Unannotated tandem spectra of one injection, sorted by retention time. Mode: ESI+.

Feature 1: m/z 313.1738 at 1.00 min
major, > 25 %: m/z 84.0419, 86.0975, 110.0692, 112.0847, 115.0885, 127.0866, 129.0988, 136.0744, 141.1008, 155.0810, 175.1196, 226.1183, 249.1435, 255.1433

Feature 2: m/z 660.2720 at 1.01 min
major, > 25 %: m/z 246.1337
moderate, 5–25 %: m/z 97.0268, 115.0381, 133.0468, 152.0552, 200.1293, 210.1142, 228.1221, 229.1285, 247.1386, 264.1436, 340.1663, 378.1780, 642.2583

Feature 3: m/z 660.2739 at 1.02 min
major, > 25 %: m/z 200.1258, 246.1328
moderate, 5–25 %: m/z 97.0275, 115.0358, 136.0589, 211.1184, 212.0627, 218.1405, 228.1224, 229.0708, 246.1060, 247.1361, 378.1784, 642.2564

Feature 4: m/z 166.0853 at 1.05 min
major, > 25 %: m/z 103.0529, 120.0796
moderate, 5–25 %: m/z 84.9589, 91.0533, 93.0691, 121.0837
minor, ≤ 5 %: m/z 79.0518, 104.0574

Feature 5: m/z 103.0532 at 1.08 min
major, > 25 %: m/z 77.0372
moderate, 5–25 %: m/z 76.0284, 78.0442, 81.0313, 84.0476, 95.0467, 103.0524
minor, ≤ 5 %: m/z 75.0231, 78.9988, 96.0513

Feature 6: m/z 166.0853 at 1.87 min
major, > 25 %: m/z 84.9582, 103.0507, 120.0796
moderate, 5–25 %: m/z 78.9976, 79.0527, 92.9925, 105.0712, 108.0431, 122.0541, 124.0857, 124.9583, 152.0208, 164.0932
minor, ≤ 5 %: m/z 137.0592

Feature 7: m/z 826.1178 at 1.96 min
major, > 25 %: m/z 188.0692, 622.0266
moderate, 5–25 %: m/z 205.0958, 280.1204, 623.0335, 624.0421
minor, ≤ 5 %: m/z 146.0623, 170.0574, 189.0741, 189.1059, 539.9326, 558.1783, 565.1011, 621.8287

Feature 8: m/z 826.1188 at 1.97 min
major, > 25 %: m/z 188.0695, 622.0287
moderate, 5–25 %: m/z 189.0711, 205.0962, 280.1302, 540.0011, 623.0356, 624.0269
minor, ≤ 5 %: m/z 146.0627, 203.8743, 462.4457

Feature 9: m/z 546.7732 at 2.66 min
major, > 25 %: m/z 183.1475, 188.0690, 205.0970
moderate, 5–25 %: m/z 84.0791, 104.0521, 129.1009, 146.0573, 159.0901, 189.0843, 211.1413, 318.1844, 415.2329, 428.2115, 529.2538

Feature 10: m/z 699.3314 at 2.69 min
major, > 25 %: m/z 86.0947, 120.0792, 155.0804, 263.1403, 284.1206, 390.2195, 397.2129, 442.7251, 492.2636, 496.2826, 528.2779, 625.3133, 657.3224, 696.3007

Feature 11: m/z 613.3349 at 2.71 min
major, > 25 %: m/z 86.0949, 120.0785, 129.1019, 217.1323, 219.1494, 247.1429, 326.1681, 613.3429
moderate, 5–25 %: m/z 169.0956, 216.1346, 220.1539, 227.1017, 248.1465, 318.1802

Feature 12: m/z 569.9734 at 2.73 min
major, > 25 %: m/z 86.0966, 120.0818, 169.0957, 213.1219, 219.1489, 245.1274
moderate, 5–25 %: m/z 116.0729, 143.1228, 217.1356, 220.1543, 227.0993, 247.1412, 326.1714, 386.2443

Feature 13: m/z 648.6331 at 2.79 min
major, > 25 %: m/z 219.1473, 241.0787, 549.2657, 572.6035, 600.6341, 615.6384, 615.9727, 616.3122, 648.6321
moderate, 5–25 %: m/z 169.1003, 247.1431, 266.1557, 326.1679, 572.2678

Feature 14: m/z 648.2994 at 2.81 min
major, > 25 %: m/z 86.0954, 171.0756, 219.1414, 426.1937, 431.7014, 451.1977, 543.5790, 572.2665, 572.5972, 615.6437, 615.9716, 616.0162, 616.3069, 648.2947

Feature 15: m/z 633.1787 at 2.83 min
major, > 25 %: m/z 633.1771
moderate, 5–25 %: m/z 86.0951, 284.1265, 303.0850, 331.1007, 483.1094
minor, ≤ 5 %: m/z 120.0797, 153.0170, 155.0811, 229.1125, 325.0677, 369.2052, 496.2788, 631.1658

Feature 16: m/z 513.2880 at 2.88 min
major, > 25 %: m/z 171.1505, 233.1681, 245.1165, 246.1182, 342.1749, 455.2591
moderate, 5–25 %: m/z 120.0814, 200.1460, 217.1330, 229.1513, 261.1609, 375.2396, 427.2737, 472.2815

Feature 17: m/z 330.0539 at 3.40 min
major, > 25 %: m/z 81.0319, 108.0425, 130.9994, 178.8881, 182.9139, 213.1078, 240.0049, 249.0541, 259.0912, 284.7890, 295.1083, 303.0178, 304.9636, 311.0723

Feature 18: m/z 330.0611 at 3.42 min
major, > 25 %: m/z 130.0605, 141.0896, 149.0105, 154.9279, 160.9962, 183.0579, 194.9424, 200.9523, 240.9076, 252.2111, 263.9915, 264.9786, 272.9219, 314.0974

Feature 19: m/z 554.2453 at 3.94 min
major, > 25 %: m/z 554.2446
moderate, 5–25 %: m/z 536.2385, 537.2382
minor, ≤ 5 %: m/z 120.0797, 151.0831, 231.1239, 238.0153, 251.1606, 339.1678, 339.2018, 424.6623, 488.8067, 489.8102, 518.2222

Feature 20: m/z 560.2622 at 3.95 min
major, > 25 %: m/z 560.2632
moderate, 5–25 %: m/z 129.0969, 558.2419
minor, ≤ 5 %: m/z 84.0792, 167.0232, 231.1185, 316.1412, 338.2490, 396.1513, 422.9366, 442.7269, 457.1477, 524.2592, 557.2512

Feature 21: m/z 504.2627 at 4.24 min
major, > 25 %: m/z 504.2600
moderate, 5–25 %: m/z 99.9860, 107.0674, 139.0056, 228.9505, 293.9128, 298.2153, 310.9076, 415.1690, 422.2356, 423.2285, 441.0040, 479.2956, 486.2438

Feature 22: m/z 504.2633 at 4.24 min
major, > 25 %: m/z 504.2619
moderate, 5–25 %: m/z 142.0860, 218.9128, 293.3046, 347.0115, 392.9855, 396.1169, 417.5011, 430.4331, 454.2594, 458.2712, 468.2479, 486.2368, 487.2553

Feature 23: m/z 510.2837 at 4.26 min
major, > 25 %: m/z 510.2786
moderate, 5–25 %: m/z 86.0950, 118.9963, 191.1088, 265.9464, 288.9269, 306.7665, 362.8958, 368.2099, 404.4384, 444.2477, 474.2662, 475.2640, 490.2255

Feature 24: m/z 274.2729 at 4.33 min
major, > 25 %: m/z 274.2717
moderate, 5–25 %: m/z 86.9670, 99.9842, 113.9642, 133.0303, 157.0172, 162.0635, 180.0793, 188.8526, 189.9325, 191.1442, 200.1527, 219.9942, 256.2614

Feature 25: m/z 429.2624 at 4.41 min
major, > 25 %: m/z 429.2579
moderate, 5–25 %: m/z 90.9748, 158.9599, 159.1146, 162.9193, 179.1442, 210.9910, 222.9435, 234.8955, 274.0978, 306.8894, 335.8801, 357.9604, 363.2574

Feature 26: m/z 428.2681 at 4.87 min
major, > 25 %: m/z 355.2625, 356.2668
moderate, 5–25 %: m/z 373.2750
minor, ≤ 5 %: m/z 245.1502, 337.2524, 411.2216

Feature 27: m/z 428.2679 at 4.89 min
major, > 25 %: m/z 355.2622, 356.2660
moderate, 5–25 %: m/z 199.1473
minor, ≤ 5 %: m/z 145.0999, 159.1158, 213.1652, 245.1565, 247.1648, 337.2498, 357.2675, 373.2723, 411.2189

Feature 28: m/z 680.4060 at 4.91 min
major, > 25 %: m/z 355.2617, 356.2673, 373.2747
moderate, 5–25 %: m/z 374.2739, 447.2438, 465.2503, 651.8853
minor, ≤ 5 %: m/z 401.2596, 428.2691, 437.2750, 437.7793, 466.2532, 632.4122, 632.9205

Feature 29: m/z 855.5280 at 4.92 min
major, > 25 %: m/z 447.2502, 465.2530, 855.5320
moderate, 5–25 %: m/z 355.2655, 414.2992, 431.2706, 432.3099, 448.2437, 449.2931, 453.2579, 466.2529, 483.2698, 484.2702, 643.8833

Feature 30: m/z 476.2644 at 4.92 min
major, > 25 %: m/z 355.2618, 356.2641, 447.2432, 465.2530
moderate, 5–25 %: m/z 213.1631, 357.2728, 429.2340, 431.2797, 432.2807, 433.2890, 448.2361, 456.2453, 466.2527
minor, ≤ 5 %: m/z 373.2757

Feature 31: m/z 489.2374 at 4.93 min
major, > 25 %: m/z 429.2315, 431.2801, 433.2448, 447.2383, 453.2598, 465.2554
moderate, 5–25 %: m/z 80.9449, 174.1398, 181.1059, 411.2229, 449.2822, 454.2677, 456.7488, 483.2675

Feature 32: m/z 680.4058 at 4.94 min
major, > 25 %: m/z 355.2641, 465.2493
moderate, 5–25 %: m/z 199.1470, 211.1507, 245.1534, 255.2135, 356.2669, 373.2812, 392.2438, 431.2980, 447.2391, 448.2540, 466.2676, 574.0939

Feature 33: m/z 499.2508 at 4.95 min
major, > 25 %: m/z 453.2570, 454.2620
moderate, 5–25 %: m/z 107.0856, 159.1193, 288.1763, 345.1260, 355.2638, 356.2681, 365.2714, 406.0350, 412.7237, 430.2350, 439.2464, 471.2715

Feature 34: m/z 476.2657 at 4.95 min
major, > 25 %: m/z 355.2623, 447.2442, 465.2543
moderate, 5–25 %: m/z 141.0756, 147.1163, 187.1461, 214.1676, 356.2626, 417.2223, 429.2249, 431.2644, 433.2833, 448.2527, 456.2535

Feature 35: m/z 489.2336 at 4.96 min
major, > 25 %: m/z 80.9447, 431.2818, 447.2409, 456.2493, 465.2527, 483.2659
moderate, 5–25 %: m/z 393.2121, 429.2283, 430.2474, 432.2765, 433.2491, 448.2459, 453.2543, 467.7584

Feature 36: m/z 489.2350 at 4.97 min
major, > 25 %: m/z 447.2334, 465.2518
moderate, 5–25 %: m/z 80.9459, 105.0675, 199.1464, 211.1485, 254.1957, 355.2651, 393.2102, 429.2302, 431.2788, 434.2467, 453.2507, 456.2425

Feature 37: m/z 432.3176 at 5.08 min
major, > 25 %: m/z 109.1002, 158.0793, 185.1303, 189.1290, 189.1642, 191.1382, 246.1914, 265.1965, 280.8924, 283.0392, 324.8957, 339.2693, 395.0704, 414.3035

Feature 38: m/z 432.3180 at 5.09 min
major, > 25 %: m/z 80.9456, 97.0988, 142.0824, 156.0737, 163.0341, 183.0883, 185.1215, 209.9471, 216.9103, 232.1468, 252.1628, 265.1912, 297.2197, 414.2914

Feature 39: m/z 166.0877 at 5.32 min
major, > 25 %: m/z 84.9589, 120.0782
moderate, 5–25 %: m/z 85.9597, 91.0504, 101.0270, 102.9698, 103.0524, 109.0118, 121.0877, 122.0973, 124.0581, 124.0893, 126.0733, 133.0151

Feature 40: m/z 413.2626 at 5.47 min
major, > 25 %: m/z 119.0839, 413.2652
moderate, 5–25 %: m/z 90.9738, 107.0817, 119.0466, 133.0608, 135.0821, 188.9150, 224.9435, 243.9147, 273.0688, 324.8866, 352.0489, 368.9525

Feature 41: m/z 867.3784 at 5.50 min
major, > 25 %: m/z 453.1664
moderate, 5–25 %: m/z 120.0545, 157.0608, 228.1310, 340.2399, 392.8879, 405.2305, 437.2220, 453.1185, 454.1695, 585.6318, 600.3046, 619.2969, 644.0394

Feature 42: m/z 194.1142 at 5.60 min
major, > 25 %: m/z 107.0482, 135.0430
moderate, 5–25 %: m/z 77.0388, 116.9620, 118.9430, 120.0744, 194.1171
minor, ≤ 5 %: m/z 84.9586, 104.9837, 150.8920, 174.9921, 180.9099

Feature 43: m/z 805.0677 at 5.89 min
major, > 25 %: m/z 415.2812
moderate, 5–25 %: m/z 416.2844, 433.2915
minor, ≤ 5 %: m/z 357.2784, 434.2967

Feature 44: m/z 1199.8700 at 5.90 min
major, > 25 %: m/z 415.2816, 416.2853
moderate, 5–25 %: m/z 433.2923, 807.5754, 808.5790
minor, ≤ 5 %: m/z 417.2885, 434.2959

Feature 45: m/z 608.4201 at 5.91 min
major, > 25 %: m/z 357.2784
moderate, 5–25 %: m/z 358.2806, 431.2470, 449.2563, 450.2584, 467.2657
minor, ≤ 5 %: m/z 275.2000, 339.2672, 412.2701, 468.2718

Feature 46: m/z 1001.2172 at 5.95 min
major, > 25 %: m/z 608.4205, 608.9222, 609.4230
moderate, 5–25 %: m/z 357.2786, 609.9247, 823.5421
minor, ≤ 5 %: m/z 599.4131, 599.9171, 610.4077

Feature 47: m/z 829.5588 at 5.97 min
major, > 25 %: m/z 437.1943, 437.2616, 438.2646, 829.5508
moderate, 5–25 %: m/z 415.2775, 438.2001, 439.2627, 627.3870, 757.5348, 825.5561
minor, ≤ 5 %: m/z 339.2662, 433.2894, 456.2797, 811.5354

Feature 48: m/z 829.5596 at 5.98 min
major, > 25 %: m/z 437.1916, 437.2653, 829.5563
moderate, 5–25 %: m/z 86.0962, 415.2842, 416.2857, 438.1945, 438.2678, 825.5584
minor, ≤ 5 %: m/z 149.1342, 439.2706, 455.2745, 619.4284, 758.5139

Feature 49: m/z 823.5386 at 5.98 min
major, > 25 %: m/z 431.2611, 437.2659, 627.3951, 823.5486
moderate, 5–25 %: m/z 415.2956, 417.2936, 435.2369, 436.2528, 449.2611, 455.2765, 610.3591, 619.4081, 628.8904, 629.4315

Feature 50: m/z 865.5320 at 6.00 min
major, > 25 %: m/z 437.2647, 473.2400, 474.2471, 475.2356
moderate, 5–25 %: m/z 80.9472, 82.9422, 415.2856, 438.2702, 476.2457, 513.2850, 515.2513, 609.3980, 795.9383, 823.5534

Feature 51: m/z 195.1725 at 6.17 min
major, > 25 %: m/z 107.0476, 135.0419, 139.1117
moderate, 5–25 %: m/z 79.0530, 95.0576, 108.0513, 119.0134, 125.0697, 136.0486, 137.1126, 140.1123, 146.9749, 190.9211

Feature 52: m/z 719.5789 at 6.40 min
major, > 25 %: m/z 184.0728
moderate, 5–25 %: m/z 124.9978, 158.9662, 164.9374, 174.9496, 203.1273, 226.9509, 240.8611, 310.9285, 350.0852, 352.9137, 427.1841, 522.2651, 575.5015

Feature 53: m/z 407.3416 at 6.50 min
major, > 25 %: m/z 407.3417
moderate, 5–25 %: m/z 158.9742, 291.1571, 296.8956, 405.2600
minor, ≤ 5 %: m/z 99.9897, 140.9684, 192.1346, 193.0769, 235.1618, 271.0179, 317.2074, 376.1872, 405.2206

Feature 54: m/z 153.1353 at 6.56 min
major, > 25 %: m/z 153.1377
moderate, 5–25 %: m/z 83.0597, 96.0806, 97.0831, 98.0802, 107.0574, 111.0876, 134.0980

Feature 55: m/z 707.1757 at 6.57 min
major, > 25 %: m/z 184.0713, 707.1753
moderate, 5–25 %: m/z 84.0614, 86.0938, 95.0862, 159.9656, 185.0756, 185.8827, 200.9533, 226.9494, 275.1750, 330.8590, 503.8581, 705.4849

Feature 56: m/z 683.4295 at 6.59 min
major, > 25 %: m/z 683.4324
moderate, 5–25 %: m/z 118.9669, 158.9627, 167.0535, 184.0708, 184.8724, 216.9242, 242.9539, 282.2761, 296.8661, 325.1400, 434.8571, 578.5462, 620.4036

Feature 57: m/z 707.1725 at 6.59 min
major, > 25 %: m/z 184.0715, 707.1700
moderate, 5–25 %: m/z 174.9163, 185.0759, 341.2961, 438.1905, 450.1862, 539.3728, 655.4833, 676.2144, 704.4312, 705.5109
minor, ≤ 5 %: m/z 416.9087, 489.1295

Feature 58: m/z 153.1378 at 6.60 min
major, > 25 %: m/z 153.1363
moderate, 5–25 %: m/z 96.0821, 98.0621, 98.0804, 107.0715, 110.0703, 111.0877, 125.1053, 133.0725
minor, ≤ 5 %: m/z 82.0625

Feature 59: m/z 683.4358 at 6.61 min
major, > 25 %: m/z 683.4319
moderate, 5–25 %: m/z 80.9452, 174.9520, 184.8871, 185.8859, 226.9560, 264.2634, 275.0884, 277.1004, 316.1850, 364.1956, 408.9509, 459.3128, 499.1473

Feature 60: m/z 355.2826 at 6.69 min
major, > 25 %: m/z 355.2787
moderate, 5–25 %: m/z 77.0054, 86.0909, 95.0843, 97.1068, 109.0997, 115.0587, 133.0641, 142.8911, 149.1318, 155.1173, 156.0736, 187.1513, 271.1409

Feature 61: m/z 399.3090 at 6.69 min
major, > 25 %: m/z 399.3057
moderate, 5–25 %: m/z 128.9544, 150.1372, 184.0700, 197.2495, 229.0642, 244.0956, 284.8134, 288.0726, 357.1462, 383.2979, 397.1475, 397.2849

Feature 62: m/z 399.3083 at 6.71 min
major, > 25 %: m/z 399.3040
moderate, 5–25 %: m/z 128.9495, 137.0935, 184.8895, 311.2836, 338.3046
minor, ≤ 5 %: m/z 316.1598, 357.1597, 382.2622, 382.3994

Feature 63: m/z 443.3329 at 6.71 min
major, > 25 %: m/z 128.9550, 443.3344
moderate, 5–25 %: m/z 118.9715, 149.0986, 184.8870, 212.2367, 226.1796, 262.8633, 305.1415, 346.1848, 369.4095, 414.1573, 441.3497, 441.4122

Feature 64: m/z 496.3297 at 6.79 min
major, > 25 %: m/z 90.9745, 158.9636, 226.9500, 496.3290
moderate, 5–25 %: m/z 128.9514, 157.0624, 222.9699, 237.1077, 290.0549, 317.1001, 433.3224, 458.3327, 493.2298, 493.3680

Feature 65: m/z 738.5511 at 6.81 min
major, > 25 %: m/z 184.0719, 738.5446
moderate, 5–25 %: m/z 128.9565, 179.0733, 200.9547, 204.0875, 294.9515, 307.1154, 336.9304, 344.2241, 394.8001, 558.4840, 601.5199, 736.5031

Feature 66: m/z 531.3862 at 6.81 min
major, > 25 %: m/z 531.3882
moderate, 5–25 %: m/z 90.9768, 128.9526, 158.9614, 191.0297, 200.9521, 201.9632, 256.2278, 277.1403, 283.2651, 284.8510, 511.5580, 528.5681, 529.3776

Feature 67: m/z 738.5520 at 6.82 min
major, > 25 %: m/z 738.5491
moderate, 5–25 %: m/z 184.0706, 558.4858
minor, ≤ 5 %: m/z 90.9766, 120.9634, 185.0745, 226.9494, 485.3275, 575.5032, 673.4985, 682.4822, 691.5164, 735.4810, 736.4836

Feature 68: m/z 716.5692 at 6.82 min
major, > 25 %: m/z 184.0710, 264.2680, 265.2704
moderate, 5–25 %: m/z 200.9541, 252.2676, 253.2708, 282.2816, 283.2956, 310.9305, 506.4901, 518.4954, 519.4968, 536.5026, 575.5028

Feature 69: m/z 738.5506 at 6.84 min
major, > 25 %: m/z 738.5487
moderate, 5–25 %: m/z 184.0728
minor, ≤ 5 %: m/z 135.1179, 226.9523, 264.2760, 282.2916, 294.8565, 484.3242, 558.4860, 577.5009, 630.9731, 682.4723, 734.6777, 735.4892

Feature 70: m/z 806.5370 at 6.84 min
major, > 25 %: m/z 738.5494, 739.5530
moderate, 5–25 %: m/z 90.9785, 200.9502, 206.9617, 226.9531, 394.9064, 516.3995, 673.6469, 676.8190, 735.4797, 736.5029, 740.5554, 804.4858

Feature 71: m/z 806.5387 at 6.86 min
major, > 25 %: m/z 738.5523, 739.5479
moderate, 5–25 %: m/z 184.8895, 200.9509, 226.9532, 264.9256, 336.9235, 740.5696, 802.0167
minor, ≤ 5 %: m/z 185.8869, 229.0498, 268.9388, 333.2137, 505.3698

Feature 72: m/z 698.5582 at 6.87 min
major, > 25 %: m/z 158.9614, 184.0735, 226.9500, 252.2671, 264.2652, 560.4928
moderate, 5–25 %: m/z 159.9649, 257.0315, 359.8944, 362.9285, 430.9263, 518.4905, 694.6365, 696.6178

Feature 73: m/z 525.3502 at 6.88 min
major, > 25 %: m/z 184.8882, 283.2637, 522.5948, 523.6029, 525.3494
moderate, 5–25 %: m/z 151.0768, 193.1284, 243.0302, 252.8737, 264.2694, 320.8648, 457.4898, 504.5217, 523.3293

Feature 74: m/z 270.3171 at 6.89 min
major, > 25 %: m/z 270.3135
moderate, 5–25 %: m/z 85.0978, 149.0786, 152.0549, 173.1070, 186.1043, 186.2209, 187.2193, 188.1281, 211.1266, 230.1435, 254.2606, 268.2802
minor, ≤ 5 %: m/z 227.1525

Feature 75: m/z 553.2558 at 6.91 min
major, > 25 %: m/z 264.2668, 550.6284, 553.2544
moderate, 5–25 %: m/z 265.2684, 282.2835, 419.1795, 551.6238
minor, ≤ 5 %: m/z 158.9617, 216.9208, 252.2670, 298.3432, 321.2137, 550.5526, 551.2905

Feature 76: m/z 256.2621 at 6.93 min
major, > 25 %: m/z 256.2611
moderate, 5–25 %: m/z 88.0720, 89.0777, 102.0923, 103.0947, 116.1070, 158.0831, 167.1189, 172.1611, 189.9886, 214.1201, 241.1160, 254.1027, 254.1445

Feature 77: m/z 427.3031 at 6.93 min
major, > 25 %: m/z 90.9759, 158.9631, 226.9455, 427.3046
moderate, 5–25 %: m/z 151.0284, 161.1315, 184.8870, 186.8959, 247.1660, 301.1421, 304.3356, 315.1543, 357.1378, 425.2991

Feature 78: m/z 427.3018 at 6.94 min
major, > 25 %: m/z 90.9748, 158.9627, 226.9489, 427.3007
moderate, 5–25 %: m/z 113.0951, 255.2236, 259.1725, 267.2679, 315.1170, 320.3039, 342.8365, 387.1620, 424.3848, 425.2903

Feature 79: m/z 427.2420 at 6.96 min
major, > 25 %: m/z 90.9777, 158.9630, 189.0119, 226.9504, 315.1193, 425.2919, 427.2428
moderate, 5–25 %: m/z 149.1253, 161.1216, 226.8763, 227.9541, 237.1071, 358.1519, 425.2239

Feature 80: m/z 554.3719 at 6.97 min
major, > 25 %: m/z 264.2675, 551.6360, 552.6224, 554.3718
moderate, 5–25 %: m/z 90.9758, 96.0812, 226.9529, 252.2695, 265.2696, 282.9692, 284.8131, 506.4916, 550.6330, 552.5489

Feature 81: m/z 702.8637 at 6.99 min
major, > 25 %: m/z 184.0733, 226.9516
moderate, 5–25 %: m/z 90.9746, 112.1108, 158.9657, 200.9525, 227.9512, 230.9621, 282.2841, 362.9213
minor, ≤ 5 %: m/z 223.1322, 265.2671, 294.9370, 298.9792

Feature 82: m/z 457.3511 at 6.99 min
major, > 25 %: m/z 184.8859, 457.3455
moderate, 5–25 %: m/z 108.9862, 167.1027, 171.0088, 182.8957, 252.8794, 261.1228, 288.1485, 294.9712, 298.2768, 388.1234, 439.2955, 455.3007

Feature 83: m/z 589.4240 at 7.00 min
major, > 25 %: m/z 589.4270
moderate, 5–25 %: m/z 97.0061, 106.0630, 138.1023, 181.1426, 184.8897, 200.9505, 201.9512, 252.8707, 270.8589, 320.8622, 345.0678, 586.5961, 587.5628

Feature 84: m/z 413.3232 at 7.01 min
major, > 25 %: m/z 413.3248
moderate, 5–25 %: m/z 119.0848, 140.0664, 140.9717, 179.0695, 221.1089, 226.0784, 295.1473, 343.2237
minor, ≤ 5 %: m/z 351.1579, 408.3280

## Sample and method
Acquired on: maXis
Method: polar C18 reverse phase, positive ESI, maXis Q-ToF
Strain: Bacteroides dorei 5_1_36/D4
Time: 72 h anaerobic incubation
Extract: methanol
Medium: fecal culture medium with bile salts
Run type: medium control
Data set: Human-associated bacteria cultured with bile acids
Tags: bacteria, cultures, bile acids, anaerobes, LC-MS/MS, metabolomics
